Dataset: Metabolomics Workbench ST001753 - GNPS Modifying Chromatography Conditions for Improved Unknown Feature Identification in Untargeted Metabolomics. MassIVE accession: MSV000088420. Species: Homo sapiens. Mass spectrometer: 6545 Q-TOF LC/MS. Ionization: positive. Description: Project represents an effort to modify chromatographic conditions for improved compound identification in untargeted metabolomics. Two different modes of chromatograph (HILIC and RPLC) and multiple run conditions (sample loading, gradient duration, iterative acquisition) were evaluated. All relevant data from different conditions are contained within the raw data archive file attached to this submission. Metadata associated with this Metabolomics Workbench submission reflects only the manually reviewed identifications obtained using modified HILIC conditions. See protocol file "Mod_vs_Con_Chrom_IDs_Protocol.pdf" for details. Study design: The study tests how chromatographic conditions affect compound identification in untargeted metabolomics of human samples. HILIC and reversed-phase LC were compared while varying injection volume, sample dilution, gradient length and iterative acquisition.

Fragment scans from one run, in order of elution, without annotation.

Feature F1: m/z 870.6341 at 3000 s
#,mass,Abund
1,870.6309,100
2,848.1144,8
3,847.5820,7
4,837.6697,11
5,837.6127,6
6,836.6645,76
7,835.6631,43
8,812.5520,4
9,811.5616,12
10,811.5070,5
11,777.5946,5
12,776.5840,5
13,548.4644,6
14,264.2725,6

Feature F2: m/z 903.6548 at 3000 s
#,mass,Abund
1,903.6516,13
2,836.6671,20
3,835.6649,100
4,776.5902,6

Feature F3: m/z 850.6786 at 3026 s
#,mass,Abund
1,850.6846,100
2,792.5693,1
3,791.6089,3
4,782.5632,3
5,667.6098,1
6,652.8906,1
7,512.2589,1
8,472.9013,2
9,299.9026,1
10,202.9943,1
11,184.0723,33
12,100.1104,1

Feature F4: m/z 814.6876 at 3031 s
#,mass,Abund
1,814.6857,56
2,185.0762,11
3,184.0727,100

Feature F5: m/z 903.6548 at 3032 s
#,mass,Abund
1,903.6554,22
2,836.6696,22
3,835.6658,100
4,776.5890,11

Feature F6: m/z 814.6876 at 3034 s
#,mass,Abund
1,814.6852,49
2,185.0746,19
3,184.0722,100

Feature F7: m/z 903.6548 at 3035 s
#,mass,Abund
1,903.6572,23
2,836.6642,24
3,835.6641,100
4,776.5922,9

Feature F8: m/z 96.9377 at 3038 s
#,mass,Abund
1,67.0523,13
2,57.0682,17
3,55.9436,21
4,41.0687,8
5,41.0394,100

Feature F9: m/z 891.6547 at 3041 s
#,mass,Abund
1,891.6512,12
2,824.6681,19
3,823.6654,100
4,764.5894,6

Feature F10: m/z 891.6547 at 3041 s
#,mass,Abund
1,891.6523,13
2,824.6674,21
3,823.6655,100
4,764.5911,6

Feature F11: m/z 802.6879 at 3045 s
#,mass,Abund
1,802.6857,47
2,185.0771,16
3,184.0726,100

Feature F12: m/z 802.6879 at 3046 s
#,mass,Abund
1,802.6858,49
2,185.0772,13
3,184.0726,100

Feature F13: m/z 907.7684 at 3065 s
#,mass,Abund
1,907.7705,100
2,874.6293,1
3,839.6918,2
4,809.8524,1
5,703.6704,2
6,696.3370,1
7,636.8053,1
8,625.5099,2
9,603.5247,2
10,572.9313,1
11,363.9890,1
12,254.9435,1
13,226.9465,1
14,158.9600,2

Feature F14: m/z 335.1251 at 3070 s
#,mass,Abund
1,335.1211,100
2,303.2242,39
3,303.0557,20
4,288.9977,13
5,263.1592,14
6,253.1410,20
7,228.9039,45
8,218.1526,49
9,184.8867,34
10,125.1301,57
11,91.0533,90
12,90.9769,73
13,46.0647,81

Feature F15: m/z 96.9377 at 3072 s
#,mass,Abund
1,69.0574,9
2,56.9418,39
3,55.9462,16
4,54.9374,11
5,41.0394,100

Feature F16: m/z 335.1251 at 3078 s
#,mass,Abund
1,335.1261,100
2,303.2313,6
3,291.1971,9
4,278.1414,3
5,258.9705,6
6,256.8649,14
7,228.9818,4
8,175.9061,5
9,170.9648,15
10,167.8658,3
11,147.1167,22
12,137.0725,3
13,133.1032,10
14,88.9773,4

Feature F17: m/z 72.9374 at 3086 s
#,mass,Abund
1,72.9372,89
2,70.0646,9
3,56.0509,11
4,55.9351,58
5,45.0536,20
6,45.0340,100
7,44.0505,28
8,44.0134,6
9,43.0902,5
10,43.0186,27
11,41.0384,7

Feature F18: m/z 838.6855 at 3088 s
#,mass,Abund
1,838.6821,100
2,780.6213,1
3,779.6097,11
4,778.6050,1
5,771.2410,1
6,655.6193,4
7,599.4967,1
8,498.8996,1
9,430.9098,3
10,146.9811,2
11,100.1134,1
12,85.0668,1

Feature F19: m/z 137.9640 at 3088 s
#,mass,Abund
1,120.0788,23
2,96.9346,47
3,81.9356,100
4,68.0587,42

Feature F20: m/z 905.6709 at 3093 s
#,mass,Abund
1,905.6674,17
2,838.6834,21
3,837.6807,100
4,778.6045,7

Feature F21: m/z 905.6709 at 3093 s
#,mass,Abund
1,905.6683,19
2,838.6841,24
3,837.6801,100
4,778.6047,7

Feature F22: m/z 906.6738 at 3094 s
#,mass,Abund
1,906.6724,18
2,839.6886,11
3,838.6843,100
4,837.6793,10
5,779.6100,4

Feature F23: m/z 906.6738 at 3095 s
#,mass,Abund
1,906.6714,17
2,839.6893,8
3,838.6835,100
4,837.6816,8
5,779.6098,6

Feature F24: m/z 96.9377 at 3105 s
#,mass,Abund
1,68.9817,41
2,55.9686,8
3,55.9459,100
4,43.0189,46

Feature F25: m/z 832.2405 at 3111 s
#,mass,Abund
1,832.2360,53
2,578.1244,4
3,503.1108,13
4,430.0902,4
5,429.0850,10
6,415.0311,5
7,356.0722,13
8,355.0683,100
9,295.1013,6
10,281.0478,36
11,226.9466,4
12,221.0827,20
13,147.0627,4
14,73.0469,4

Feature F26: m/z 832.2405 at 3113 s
#,mass,Abund
1,832.2366,100
2,741.2938,4
3,578.1299,8
4,577.1266,11
5,504.0995,8
6,503.1063,18
7,429.0873,18
8,415.0327,10
9,356.0699,11
10,355.0692,100
11,295.0998,12
12,281.0495,26
13,221.0840,16
14,184.0731,10

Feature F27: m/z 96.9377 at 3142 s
#,mass,Abund
1,82.0467,56
2,55.9450,61
3,51.0223,100
4,41.0472,5
5,41.0377,21

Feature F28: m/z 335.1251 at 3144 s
#,mass,Abund
1,335.1254,100
2,287.1118,13
3,258.9980,8
4,241.1576,11
5,233.1693,1
6,233.1326,9
7,191.1436,2
8,191.1032,24
9,160.9265,1
10,121.1288,1
11,121.1015,16
12,90.9793,9

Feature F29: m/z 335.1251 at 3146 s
#,mass,Abund
1,335.1230,100
2,304.2286,19
3,303.1426,4
4,295.0301,12
5,289.1345,17
6,273.8948,1
7,273.8322,24
8,247.1715,3
9,202.8906,4
10,194.0579,4
11,159.0837,15
12,87.1009,2
13,87.0683,21

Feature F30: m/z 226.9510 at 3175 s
#,mass,Abund
1,197.0317,12
2,168.9792,7
3,167.8575,6
4,167.0169,10
5,157.8927,8
6,137.0094,8
7,131.0844,11
8,93.0688,10
9,90.9765,100
10,69.0690,3
11,67.9352,4

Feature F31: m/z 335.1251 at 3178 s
#,mass,Abund
1,335.1235,100
2,275.0022,10
3,270.0465,8
4,260.8633,19
5,258.9908,28
6,255.2357,5
7,231.8601,34
8,229.0706,24
9,224.0105,13
10,205.0788,16
11,95.0453,10
12,94.0375,14
13,91.0506,21
14,90.9731,9

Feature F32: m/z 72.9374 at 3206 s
#,mass,Abund
1,72.9373,100
2,56.8922,7
3,56.7712,4
4,56.0485,17
5,55.9753,3
6,45.0339,63
7,44.0497,95
8,44.0125,11
9,43.0163,13
10,42.0412,8
11,42.0347,14
12,41.0382,23

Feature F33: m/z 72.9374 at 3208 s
#,mass,Abund
1,72.9366,82
2,57.0578,9
3,56.0494,14
4,55.9349,54
5,55.0537,12
6,45.6587,3
7,45.0521,10
8,45.0336,13
9,44.1741,3
10,44.0495,100
11,44.0133,33
12,43.0170,25
13,42.9986,6
14,42.0357,33

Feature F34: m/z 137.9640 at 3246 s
#,mass,Abund
1,109.0511,61
2,94.0626,51
3,92.0473,21
4,81.9352,100

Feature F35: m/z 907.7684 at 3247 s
#,mass,Abund
1,907.7673,100
2,889.6687,2
3,857.1560,2
4,796.5336,2
5,772.8074,3
6,772.7733,4
7,627.5452,2
8,627.4486,4
9,623.4861,2
10,575.8297,2
11,495.1518,2
12,481.8548,2
13,226.9458,3
14,184.0716,3

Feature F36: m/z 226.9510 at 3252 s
#,mass,Abund
1,211.1038,11
2,167.8591,3
3,166.9608,9
4,151.8604,3
5,151.0071,10
6,137.0040,4
7,109.9611,19
8,106.9961,9
9,90.9766,100
10,73.0404,13
11,71.0837,11
12,67.9340,5
13,51.9404,10

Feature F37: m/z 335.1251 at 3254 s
#,mass,Abund
1,335.1269,100
2,317.1781,10
3,289.8972,5
4,260.0470,3
5,259.9965,42
6,247.1686,13
7,244.9168,30
8,181.1201,2
9,181.0809,31
10,147.9978,17
11,91.0520,2
12,91.0119,2
13,90.9768,41
14,71.0856,2

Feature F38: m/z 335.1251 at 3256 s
#,mass,Abund
1,335.1260,100
2,303.3425,4
3,303.2637,4
4,303.2274,4
5,272.2634,13
6,259.0074,17
7,254.8700,5
8,230.8612,9
9,228.9719,4
10,214.9066,27
11,199.9907,40
12,195.0847,11
13,90.9770,25
14,62.9807,10

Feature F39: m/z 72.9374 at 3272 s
#,mass,Abund
1,72.9370,71
2,70.0629,5
3,55.9347,38
4,45.0339,49
5,44.0496,100
6,42.1342,4
7,42.0332,6
8,41.0386,19

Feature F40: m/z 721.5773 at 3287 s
#,mass,Abund
1,721.5762,100
2,688.3731,1
3,397.2737,18
4,347.2872,1
5,338.2702,3
6,320.7934,1
7,239.9661,1
8,227.9568,1
9,226.9510,1
10,138.0274,1

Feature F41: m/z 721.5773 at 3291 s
#,mass,Abund
1,721.5751,100
2,698.6500,1
3,598.4732,1
4,517.8439,1
5,485.0432,1
6,398.2803,2
7,397.2711,21
8,270.1665,2
9,246.9453,1
10,231.2069,1
11,191.0686,2
12,117.0824,2
13,100.1106,2
14,60.0804,3

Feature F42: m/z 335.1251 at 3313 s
#,mass,Abund
1,335.1261,100
2,317.2066,9
3,304.9394,10
4,303.1180,3
5,303.0366,19
6,292.0880,13
7,258.9916,35
8,238.8494,7
9,234.0266,8
10,186.8912,18
11,174.9745,13
12,117.9594,49
13,109.0661,7
14,64.9773,32

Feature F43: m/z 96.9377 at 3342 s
#,mass,Abund
1,77.0379,48
2,67.0561,91
3,56.0488,89
4,55.9654,4
5,55.9447,100

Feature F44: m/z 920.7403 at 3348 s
#,mass,Abund
1,920.7390,100
2,904.7582,2
3,903.7362,1
4,764.6865,1
5,640.4966,1
6,625.5154,1
7,623.4924,1
8,621.3826,1
9,602.5159,1
10,599.5100,2
11,580.8167,1
12,580.7839,1
13,506.8328,1
14,287.2333,1

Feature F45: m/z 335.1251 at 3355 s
#,mass,Abund
1,335.1230,100
2,303.2263,11
3,293.9466,19
4,279.0764,14
5,271.2436,10
6,270.8821,16
7,261.0197,3
8,243.2120,18
9,214.8979,5
10,205.1214,6
11,184.8873,5
12,139.9542,15
13,95.0862,20
14,64.9770,14

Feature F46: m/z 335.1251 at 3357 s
#,mass,Abund
1,335.1247,100
2,303.1988,32
3,299.1174,3
4,299.0798,5
5,299.0381,50
6,292.3001,17
7,288.3386,2
8,288.2787,42
9,277.1718,48
10,247.8522,11
11,214.8533,62
12,112.9902,20
13,88.9770,25

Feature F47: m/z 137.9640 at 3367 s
#,mass,Abund
1,123.0673,77
2,110.0952,75
3,102.9530,22
4,81.9572,5
5,81.9347,61
6,78.0339,100

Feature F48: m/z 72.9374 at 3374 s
#,mass,Abund
1,72.9370,53
2,58.0658,18
3,56.1936,7
4,56.0482,18
5,55.9345,100
6,55.0539,4
7,45.0537,12
8,45.0337,19
9,44.9971,25
10,44.0500,39
11,44.0132,15
12,41.0382,13

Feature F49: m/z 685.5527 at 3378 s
#,mass,Abund
1,685.5505,100
2,617.8962,2
3,615.4604,2
4,609.0902,1
5,430.0906,3
6,429.0858,2
7,405.3041,2
8,369.3511,3
9,355.0725,2
10,317.2072,14
11,299.2026,3
12,287.0402,2
13,221.0861,2
14,57.0692,4

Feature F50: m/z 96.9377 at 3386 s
#,mass,Abund
1,76.9972,19
2,69.0432,100
3,67.0540,18
4,54.9371,48

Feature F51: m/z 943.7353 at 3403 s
#,mass,Abund
1,943.7341,100
2,930.1572,1
3,926.7844,1
4,898.9236,1
5,876.7215,2
6,834.6592,1
7,785.6306,1
8,662.5103,1
9,603.8647,3
10,597.4816,1
11,226.9478,5
12,205.2641,2
13,107.0828,1
14,67.8962,2

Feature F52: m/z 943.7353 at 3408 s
#,mass,Abund
1,943.7356,100
2,921.1969,2
3,909.4271,1
4,875.6995,1
5,875.6099,2
6,857.9670,1
7,687.4711,1
8,404.9167,1
9,369.2314,2
10,231.2489,1
11,226.9516,3
12,46.0654,4

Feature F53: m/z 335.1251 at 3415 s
#,mass,Abund
1,273.7856,19
2,271.1622,24
3,260.0778,20
4,258.9906,69
5,247.1686,100
6,228.9101,50
7,227.9823,42
8,219.1081,52
9,198.0559,66
10,189.0188,41
11,171.0018,65
12,129.0502,78
13,109.0248,63
14,81.0689,60

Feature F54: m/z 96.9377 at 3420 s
#,mass,Abund
1,67.0547,100
2,55.9450,30
3,45.0329,34

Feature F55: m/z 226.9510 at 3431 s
#,mass,Abund
1,212.0578,4
2,171.0891,6
3,167.1406,10
4,167.0180,14
5,134.9949,11
6,117.0690,5
7,90.9770,100
8,73.0642,7
9,67.9352,5
10,57.0323,3
11,51.9404,4

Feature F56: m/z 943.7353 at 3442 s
#,mass,Abund
1,943.7377,100
2,912.2058,1
3,859.5970,1
4,735.3938,3
5,687.5721,1
6,664.5081,2
7,609.1102,1
8,603.7982,1
9,449.8660,1
10,429.2824,4
11,343.2293,4
12,158.9647,1
13,90.9764,2
14,46.0654,3

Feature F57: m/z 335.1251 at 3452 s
#,mass,Abund
1,335.1251,100
2,317.7181,7
3,305.0347,20
4,283.0398,23
5,259.1929,10
6,228.9792,9
7,225.8667,12
8,216.1275,8
9,166.8699,27
10,154.9834,9
11,123.0279,46
12,100.1156,12
13,70.0742,29
14,64.9761,21

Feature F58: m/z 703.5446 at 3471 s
#,mass,Abund
1,703.5430,100
2,680.8091,3
3,430.9148,4
4,401.2246,2
5,363.9232,1
6,362.8408,5
7,355.2828,1
8,301.2545,1
9,287.1758,7
10,226.9402,2
11,184.0663,3

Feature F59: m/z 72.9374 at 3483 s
#,mass,Abund
1,72.9372,97
2,55.9345,62
3,55.0539,19
4,45.0344,100
5,44.0511,13
6,43.0189,26
7,41.0391,21

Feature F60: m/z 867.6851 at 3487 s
#,mass,Abund
1,867.6851,100
2,856.4152,1
3,849.8446,1
4,847.9536,1
5,799.8099,2
6,744.8425,1
7,731.8224,1
8,720.6111,1
9,600.7433,1
10,450.3356,1
11,378.2852,1
12,242.9246,1
13,226.9510,5
14,200.9484,1

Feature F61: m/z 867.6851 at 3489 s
#,mass,Abund
1,867.6819,100
2,861.9025,1
3,799.7864,1
4,798.9675,1
5,698.4629,1
6,692.4794,1
7,661.9768,1
8,638.7742,1
9,595.7492,1
10,578.5116,1
11,550.4819,2
12,430.9081,1
13,226.9507,2
14,173.1513,2

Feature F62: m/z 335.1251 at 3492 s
#,mass,Abund
1,335.1270,100
2,303.2266,14
3,303.1434,14
4,289.2106,18
5,281.0986,24
6,277.1754,22
7,257.9940,12
8,185.0198,10
9,133.0813,6
10,109.0634,30
11,91.0514,20
12,86.1039,15
13,71.0848,14
14,64.9774,8

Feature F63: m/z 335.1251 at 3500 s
#,mass,Abund
1,335.1225,100
2,299.1492,25
3,291.1969,21
4,260.1682,30
5,258.9931,16
6,253.1526,7
7,228.8997,4
8,202.1088,11
9,197.0245,19
10,109.0624,12
11,85.0973,10
12,64.9777,11

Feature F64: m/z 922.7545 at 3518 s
#,mass,Abund
1,922.7554,100
2,650.8260,1
3,626.5102,1
4,599.4890,1
5,577.4987,1
6,538.9268,1
7,410.9160,1
8,362.9271,1
9,320.2295,1
10,290.9074,1
11,266.2504,1
12,243.1724,1
13,129.0721,1
14,45.0137,2

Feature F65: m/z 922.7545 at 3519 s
#,mass,Abund
1,922.7543,100
2,911.7894,2
3,854.7126,1
4,809.6038,1
5,761.4370,1
6,650.8531,2
7,600.4908,1
8,525.9562,1
9,514.8866,1
10,319.2227,1
11,250.9198,1
12,226.9498,2
13,219.2112,1
14,90.9733,1

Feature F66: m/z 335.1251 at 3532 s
#,mass,Abund
1,335.1234,100
2,303.2281,19
3,303.1951,20
4,279.0633,16
5,263.1985,20
6,259.8138,14
7,229.9103,31
8,219.1430,30
9,113.0918,5
10,90.9771,52
11,88.9788,28

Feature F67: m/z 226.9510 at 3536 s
#,mass,Abund
1,168.8696,10
2,167.0174,13
3,137.0072,5
4,95.0851,3
5,90.9766,100
6,55.0550,13

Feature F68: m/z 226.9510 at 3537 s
#,mass,Abund
1,197.0249,5
2,167.0205,18
3,141.0698,17
4,137.8674,5
5,137.0078,9
6,135.0973,8
7,121.0660,8
8,90.9767,100
9,69.0684,8
10,67.9349,8

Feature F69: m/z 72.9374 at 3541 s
#,mass,Abund
1,72.9370,100
2,55.9350,84
3,45.0520,15
4,45.0345,64
5,44.0783,4
6,44.0500,13
7,43.0180,38
8,42.0337,10
9,41.0377,4

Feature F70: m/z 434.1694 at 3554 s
#,mass,Abund
1,238.0789,11
2,237.0783,100
3,164.0618,3
4,163.0595,20
5,72.0890,3
6,46.0670,5

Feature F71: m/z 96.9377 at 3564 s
#,mass,Abund
1,55.9727,5
2,55.9453,100
3,55.0529,20
4,54.9380,87
5,41.0399,33

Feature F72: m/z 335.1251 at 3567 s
#,mass,Abund
1,335.1245,100
2,317.1029,8
3,305.0356,12
4,303.2213,15
5,303.0821,4
6,291.0023,6
7,290.9825,12
8,287.2773,16
9,277.1448,13
10,267.8733,7
11,235.0238,15
12,212.8745,17
13,145.0976,9
14,110.8746,26

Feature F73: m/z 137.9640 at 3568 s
#,mass,Abund
1,119.0848,83
2,109.0500,69
3,106.0053,37
4,105.9813,76
5,81.9353,24
6,79.9487,100
7,55.0180,98
8,51.0544,5
9,51.0257,76
10,49.9449,87

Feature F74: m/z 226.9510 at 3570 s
#,mass,Abund
1,170.8639,4
2,167.0173,15
3,148.8603,18
4,124.9706,11
5,90.9768,100
6,66.9375,8

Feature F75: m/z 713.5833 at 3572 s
#,mass,Abund
1,713.5817,100
2,577.0252,1
3,509.2632,1
4,441.3869,1
5,412.3499,1
6,345.2408,11
7,313.1780,1
8,158.9662,1

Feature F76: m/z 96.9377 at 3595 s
#,mass,Abund
1,69.0714,92
2,68.9797,22
3,67.9234,42
4,64.9781,59
5,55.9446,60
6,54.0695,5
7,54.0455,67
8,53.0662,8
9,53.0388,100

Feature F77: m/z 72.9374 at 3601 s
#,mass,Abund
1,72.9373,95
2,55.9629,4
3,55.9350,100
4,45.0342,43
5,44.1336,6
6,43.0389,9
7,41.0400,3

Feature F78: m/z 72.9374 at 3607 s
#,mass,Abund
1,72.9368,74
2,55.9348,90
3,45.0347,61
4,44.0500,100
5,44.0150,3
6,43.0188,7
7,42.9993,9
8,42.0346,22
9,41.0379,4

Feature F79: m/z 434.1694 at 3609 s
#,mass,Abund
1,238.0784,10
2,237.0787,100
3,229.9778,3
4,180.0741,4
5,163.0607,18
6,155.1039,4
7,85.1000,13
8,46.0662,4

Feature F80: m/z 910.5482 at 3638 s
#,mass,Abund
1,910.5465,100
2,823.4711,2
3,809.4323,5
4,760.8438,3
5,668.5244,2
6,650.5190,10
7,649.5152,3
8,628.5239,3
9,620.8338,3
10,497.3764,2
11,341.2940,6
12,284.0199,2
13,283.0196,14
14,90.9760,6

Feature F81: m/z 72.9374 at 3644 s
#,mass,Abund
1,72.9371,100
2,57.0566,10
3,56.0493,13
4,55.9345,82
5,45.0337,22
6,44.0504,59
7,43.0185,28
8,43.0003,19
9,41.0385,5

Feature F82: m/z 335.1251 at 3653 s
#,mass,Abund
1,335.1234,100
2,303.7881,10
3,303.1937,24
4,303.0960,18
5,303.0695,15
6,289.1881,26
7,277.1759,20
8,249.3119,14
9,227.0477,24
10,221.0581,10
11,90.9735,24
12,88.9773,15
13,83.0834,15
14,68.8983,19

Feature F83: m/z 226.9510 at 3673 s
#,mass,Abund
1,212.0944,8
2,196.0063,5
3,167.0194,23
4,163.0977,5
5,163.0733,13
6,90.9760,100
7,57.0338,13

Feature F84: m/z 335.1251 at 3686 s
#,mass,Abund
1,335.1256,100
2,305.0378,16
3,303.1355,38
4,303.1014,15
5,290.0011,19
6,271.0597,21
7,258.9926,79
8,177.9039,3
9,123.0809,19
10,117.9575,8
11,90.9776,43
12,65.0181,3
13,45.0337,36

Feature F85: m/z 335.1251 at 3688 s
#,mass,Abund
1,335.1252,100
2,292.1212,1
3,292.0416,18
4,279.0636,2
5,275.1134,10
6,258.9901,22
7,247.2168,2
8,247.1986,4
9,247.1673,22
10,241.0353,13
11,216.1378,5
12,109.1396,1
13,109.1004,26
14,69.0709,9

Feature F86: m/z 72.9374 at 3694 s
#,mass,Abund
1,72.9374,100
2,70.5244,4
3,58.0373,2
4,55.9348,80
5,46.0659,13
6,45.0707,3
7,45.0535,21
8,45.0338,42
9,44.0499,18
10,43.0172,5
11,42.0334,12

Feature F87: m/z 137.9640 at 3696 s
#,mass,Abund
1,123.0670,47
2,96.9362,32
3,96.0438,84
4,83.0590,57
5,82.1022,6
6,82.0730,100
7,77.9431,76
8,63.9257,61
9,52.9475,25

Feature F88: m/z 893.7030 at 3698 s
#,mass,Abund
1,893.7024,100
2,826.6405,2
3,640.2272,2
4,553.8565,2
5,553.8300,3
6,553.7983,3
7,551.4952,2
8,476.3722,2
9,468.2753,2
10,439.1764,1
11,429.0763,1
12,294.9344,1
13,226.9243,1
14,46.0664,5

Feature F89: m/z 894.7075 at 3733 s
#,mass,Abund
1,894.7092,100
2,827.4802,1
3,826.9719,1
4,613.4775,1
5,479.4072,2
6,430.9156,1
7,226.9512,1
8,46.0650,1

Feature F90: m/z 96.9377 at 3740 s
#,mass,Abund
1,68.9826,60
2,55.9463,100
3,55.0536,64
4,54.9367,73
5,41.0379,90

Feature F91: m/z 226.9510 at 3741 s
#,mass,Abund
1,197.0312,19
2,165.9925,17
3,135.8651,6
4,126.9454,7
5,119.0885,5
6,90.9764,100
7,76.9978,5
8,73.0399,12
9,67.9343,4
10,59.9842,7
11,51.9409,3
